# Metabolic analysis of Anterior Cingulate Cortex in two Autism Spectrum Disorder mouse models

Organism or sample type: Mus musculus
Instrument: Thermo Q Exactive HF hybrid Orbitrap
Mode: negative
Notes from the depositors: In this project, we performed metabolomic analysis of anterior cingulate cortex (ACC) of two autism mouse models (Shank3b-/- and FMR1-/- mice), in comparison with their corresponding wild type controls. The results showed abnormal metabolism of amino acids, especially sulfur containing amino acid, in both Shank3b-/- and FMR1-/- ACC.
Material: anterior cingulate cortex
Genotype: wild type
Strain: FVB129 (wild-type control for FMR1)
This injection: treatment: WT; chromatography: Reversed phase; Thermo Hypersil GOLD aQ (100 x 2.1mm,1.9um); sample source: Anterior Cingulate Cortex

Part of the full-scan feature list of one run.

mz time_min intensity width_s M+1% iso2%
200.0336 1.26 7.0e5 6 - -
162.9576 1.26 6.6e5 4 - -
186.0391 1.26 6.4e5 7 - -
148.9806 1.26 5.8e5 4 - -
232.0236 1.26 4.6e5 4 - -
224.9582 1.26 4.5e5 4 - -
172.0024 1.26 1.4e5 4 - -
205.9637 1.27 1.1e6 5 - -
157.0123 1.27 1.0e6 6 - -
246.0392 1.27 7.1e5 4 - -
294.0297 1.27 6.0e5 7 - -
158.0076 1.27 5.9e5 5 - -
230.0445 1.27 5.1e5 4 - -
216.0287 1.27 5.0e5 6 - -
181.0724 1.27 3.6e5 6 - -
464.9603 1.27 3.5e5 4 - -
204.9657 1.27 3.3e5 5 - -
298.9325 1.27 3.3e5 9 - -
172.9864 1.27 3.2e5 5 - -
325.0432 1.27 3.1e5 4 - -
127.9970 1.27 2.8e5 12 - -
303.9885 1.27 2.6e5 5 - -
309.0690 1.27 2.6e5 5 - -
202.0130 1.27 2.6e5 7 - -
423.0203 1.27 2.2e5 4 - -
483.9692 1.27 2.1e5 4 - -
385.9918 1.27 2.1e5 4 - -
229.0260 1.27 2.0e5 728 - -
407.0464 1.27 1.9e5 4 - -
167.0444 1.27 1.7e5 4 - -
266.0630 1.27 1.6e5 4 - -
253.0312 1.28 5.9e5 5 - -
351.0087 1.28 5.0e5 5 - -
448.9862 1.28 4.8e5 4 - -
269.0053 1.28 4.7e5 5 - -
366.9826 1.28 4.6e5 4 - -
335.0348 1.28 3.7e5 5 - -
401.9655 1.28 2.3e5 4 - -
257.1125 1.28 1.9e5 5 - -
141.0102 1.28 1.8e5 12 - -
396.9103 1.28 1.8e5 4 - -
271.9647 1.28 1.4e5 5 - -
438.0313 1.30 3.9e5 4 - -
422.0575 1.30 3.4e5 3 - -
520.0346 1.30 2.8e5 3 - -
536.0086 1.30 2.2e5 3 - -
324.0800 1.30 2.0e5 3 - -
337.0546 1.30 1.8e5 4 - -
241.0926 1.32 1.1e6 4 - -
310.1153 1.32 9.6e5 7 - -
250.0217 1.32 9.0e5 4 - -
170.0440 1.32 7.9e5 8 - -
265.9957 1.32 7.5e5 4 - -
188.0618 1.32 6.5e5 3 - -
140.9868 1.32 5.3e5 13 - -
411.1025 1.32 5.1e5 3 - -
255.1082 1.32 5.1e5 4 - -
545.0983 1.32 4.6e5 3 - -
188.0213 1.32 4.1e5 3 - -
257.0875 1.32 3.8e5 3 - -
199.0455 1.32 3.7e5 4 - -
257.0667 1.32 3.7e5 3 - -
643.0757 1.32 3.6e5 3 - -
287.0773 1.32 3.5e5 3 - -
203.9953 1.32 3.3e5 3 - -
395.1282 1.32 3.0e5 3 - -
394.0044 1.32 2.9e5 5 - -
247.0637 1.32 2.9e5 4 - -
224.0659 1.32 2.8e5 4 - -
151.0617 1.32 2.7e5 7 - -
215.0193 1.32 2.4e5 3 - -
340.0536 1.32 2.4e5 3 - -
507.9971 1.32 2.3e5 6 - -
403.0736 1.32 2.3e5 3 - -
271.0821 1.32 2.2e5 4 - -
741.0534 1.32 2.0e5 3 - -
332.0253 1.32 1.9e5 5 - -
579.0450 1.32 1.9e5 3 - -
483.1142 1.32 1.8e5 5 - -
280.0534 1.32 1.8e5 4 - -
280.1044 1.32 1.5e5 5 - -
309.0378 1.32 1.4e5 7 - -
203.9818 1.32 1.3e5 3 - -
239.1156 1.32 1.1e6 6 - -
550.1175 1.32 1.1e6 3 - -
397.0656 1.32 1.0e6 3 - -
561.0723 1.32 1.0e6 3 - -
365.1175 1.32 1.0e6 3 - -
214.0243 1.32 9.9e5 5 - -
247.0015 1.32 8.9e5 5 - -
577.0464 1.32 8.6e5 3 - -
534.1437 1.32 8.2e5 3 - -
423.9946 1.32 8.2e5 6 - -
495.0434 1.32 8.0e5 3 - -
326.0172 1.32 7.6e5 5 - -
256.0235 1.32 7.4e5 3 - -
474.0499 1.32 6.9e5 6 15 -
632.1208 1.32 6.6e5 3 - -
225.1000 1.32 5.9e5 8 - -
566.0916 1.32 5.4e5 3 - -
419.0478 1.32 5.2e5 3 - -
376.0725 1.32 5.1e5 5 - -
648.0948 1.32 5.1e5 3 - -
246.0036 1.32 4.9e5 5 - -
659.0499 1.32 4.6e5 4 - -
447.1211 1.32 4.2e5 3 - -
572.0270 1.32 3.5e5 6 - -
152.0447 1.32 3.2e5 6 - -
307.1146 1.32 3.2e5 3 - -
318.0500 1.32 3.1e5 3 - -
593.0203 1.32 3.1e5 3 - -
465.0532 1.32 3.0e5 3 - -
426.9821 1.32 3.0e5 6 - -
675.0236 1.32 2.9e5 4 - -
351.1532 1.32 2.9e5 3 - -
435.0215 1.32 2.8e5 3 - -
204.9796 1.32 2.8e5 6 - -
347.9990 1.32 2.7e5 6 - -
588.0751 1.32 2.7e5 3 - -
298.1505 1.32 2.6e5 3 - -
291.0079 1.32 2.5e5 11 - -
476.0079 1.32 2.4e5 6 - -
344.9784 1.32 2.4e5 4 - -
378.0305 1.32 2.3e5 5 - -
757.0269 1.32 2.1e5 3 - -
296.0272 1.32 2.1e5 4 - -
323.0880 1.32 2.1e5 3 - -
285.9546 1.32 2.0e5 3 - -
329.0048 1.32 2.0e5 4 - -
404.9993 1.32 1.9e5 9 - -
497.0417 1.32 1.8e5 3 - -
547.0567 1.32 1.8e5 3 - -
343.9810 1.32 1.6e5 4 - -
328.0063 1.32 1.6e5 3 - -
199.0230 1.32 1.5e5 5 - -
574.0259 1.32 1.5e5 3 - -
342.1306 1.32 1.5e5 3 - -
430.0024 1.32 1.5e5 4 - -
458.0758 1.32 1.4e5 4 - -
425.9929 1.32 1.1e5 3 - -
236.0658 1.32 1.1e5 12 - -
505.9978 1.34 9.5e5 6 - -
226.0704 1.34 5.4e5 3 - -
588.0012 1.34 5.3e5 6 - -
603.9753 1.34 3.6e5 6 - -
244.9745 1.34 3.6e5 4 - -
521.9719 1.34 3.5e5 6 - -
220.0833 1.34 3.2e5 6 - -
308.0163 1.34 2.5e5 3 - -
670.0046 1.34 2.3e5 6 - -
119.0354 1.34 2.3e5 7 - -
442.9559 1.34 2.3e5 4 - -
196.0233 1.34 2.2e5 3 - -
168.0186 1.34 2.1e5 4 - -
243.9768 1.34 2.0e5 8 - -
491.9820 1.34 1.8e5 5 - -
363.9731 1.34 1.6e5 6 - -
234.0479 1.34 1.5e5 4 - -
654.0300 1.34 1.3e5 5 - -
590.0006 1.34 1.3e5 4 - -
441.9584 1.34 1.3e5 4 - -
584.9804 1.34 1.2e5 7 - -
573.9849 1.34 1.1e5 4 - -
291.0169 1.35 2.9e5 4 - -
685.9785 1.35 2.3e5 6 - -
445.9763 1.35 1.5e5 5 - -
605.9733 1.35 1.4e5 3 - -
701.9516 1.35 1.3e5 5 - -
173.0097 1.37 1.1e6 7 - -
223.0829 1.37 7.1e5 5 - -
362.0515 1.37 5.3e5 4 - -
185.0437 1.37 4.3e5 4 - -
103.0405 1.37 2.9e5 4 - -
205.0359 1.37 2.5e5 5 - -
455.0862 1.37 2.4e5 5 - -
253.0934 1.37 1.2e5 8 - -
222.0990 1.38 1.1e6 4 - -
130.0515 1.38 9.4e5 5 - -
142.9991 1.38 7.6e5 6 - -
233.0310 1.38 6.8e5 6 - -
382.1015 1.38 6.4e5 4 - -
145.0148 1.38 4.4e5 7 - -
178.0184 1.38 3.7e5 3 - -
163.0618 1.38 3.4e5 4 - -
306.0775 1.38 3.4e5 4 - -
212.0546 1.38 3.3e5 6 - -
196.9865 1.38 3.2e5 5 - -
352.9900 1.38 3.1e5 5 - -
255.0128 1.38 3.0e5 5 - -
347.0408 1.38 2.9e5 4 - -
111.0092 1.38 2.9e5 7 - -
450.9674 1.38 2.7e5 5 - -
209.0049 1.38 2.7e5 10 - -
270.9870 1.38 2.6e5 5 - -
181.0129 1.38 2.3e5 4 - -
228.0859 1.38 2.2e5 7 - -
263.0586 1.38 2.0e5 4 - -
368.9640 1.38 1.9e5 5 - -
243.0628 1.38 1.7e5 5 - -
584.9400 1.38 1.5e5 6 - -
